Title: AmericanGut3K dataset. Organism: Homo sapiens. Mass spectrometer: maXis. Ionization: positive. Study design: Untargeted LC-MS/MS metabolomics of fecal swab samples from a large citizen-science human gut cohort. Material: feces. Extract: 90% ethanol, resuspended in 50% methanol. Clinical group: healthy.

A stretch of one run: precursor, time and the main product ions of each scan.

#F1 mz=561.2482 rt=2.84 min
561.248	100
407.473	11
518.164	10
236.855	10
251.159	10
426.905	9
550.398	9
553.662	8
103.040	8
167.142	8
365.093	8
367.190	8
226.861	7
291.105	7
228.967	7
376.837	7
537.872	7
541.931	6
340.945	6
558.235	6
221.135	6
308.983	6

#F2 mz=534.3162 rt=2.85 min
534.309	100
517.287	86
89.058	42
103.038	33
518.286	22
175.094	21
133.084	19
481.262	19
87.044	14
221.158	10
235.104	9
226.100	8
90.064	8
279.156	7
415.287	7
115.063	6
147.065	6
517.237	6
389.317	6
119.071	6
177.109	6
511.001	6

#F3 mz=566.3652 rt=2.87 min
564.359	100
547.332	63
133.085	33
89.060	30
548.335	18
177.112	12
566.364	7
87.043	4

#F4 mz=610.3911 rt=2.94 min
608.385	100
591.359	47
133.086	34
89.059	27
592.362	11
177.111	11
610.391	6

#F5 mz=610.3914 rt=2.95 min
608.385	100
591.358	45
133.086	32
89.060	25
177.111	13
592.361	12
610.391	7

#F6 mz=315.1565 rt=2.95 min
315.156	100
89.059	10
277.097	9
293.141	9
218.101	4
271.134	4
207.054	4
227.102	4
183.079	4
249.118	3
210.117	3
188.104	3
240.112	3
205.092	3
163.026	3
233.067	3
174.071	3
181.039	2
262.125	2
161.064	2
307.183	2
199.110	2

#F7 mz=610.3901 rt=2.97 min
608.386	100
591.359	40
133.086	32
89.060	27
592.363	12
177.113	9
610.390	8

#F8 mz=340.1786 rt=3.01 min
340.179	100
252.084	1
177.114	1
133.086	1
338.172	1
144.077	1
129.048	1
232.126	1
254.957	1
89.057	1
271.031	1
90.063	1
119.047	1
121.064	1
310.919	1
134.091	1
258.079	1
101.058	1
166.089	1
190.052	1
188.107	1
148.897	1

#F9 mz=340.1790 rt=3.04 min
340.178	100
133.088	4
90.065	3
209.116	2
145.085	2
89.062	2
177.113	2
338.175	2
310.232	1
283.179	1
103.077	1
167.024	1
329.682	1
218.057	1
323.177	1
166.085	1
214.992	1
281.115	1
175.187	1
303.123	1
338.262	1
134.084	1

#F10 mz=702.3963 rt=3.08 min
702.398	100
699.455	2

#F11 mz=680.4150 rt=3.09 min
133.085	100
89.059	86
680.415	56
177.112	41
221.138	28
353.213	15
309.184	13
175.094	9
397.252	7
131.070	7
265.160	7
222.138	7
503.312	7
219.122	6
591.354	6
263.151	5
86.039	4
283.172	4

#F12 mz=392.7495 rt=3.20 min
89.059	100
133.085	76
177.111	45
199.128	27
144.078	21
155.100	19
221.137	15
243.151	15
178.113	12
124.078	10
134.090	10
90.064	8
265.164	8
384.238	8
175.101	8
80.054	7
391.200	7
102.068	6
131.071	5
210.121	5
166.087	5
164.111	4
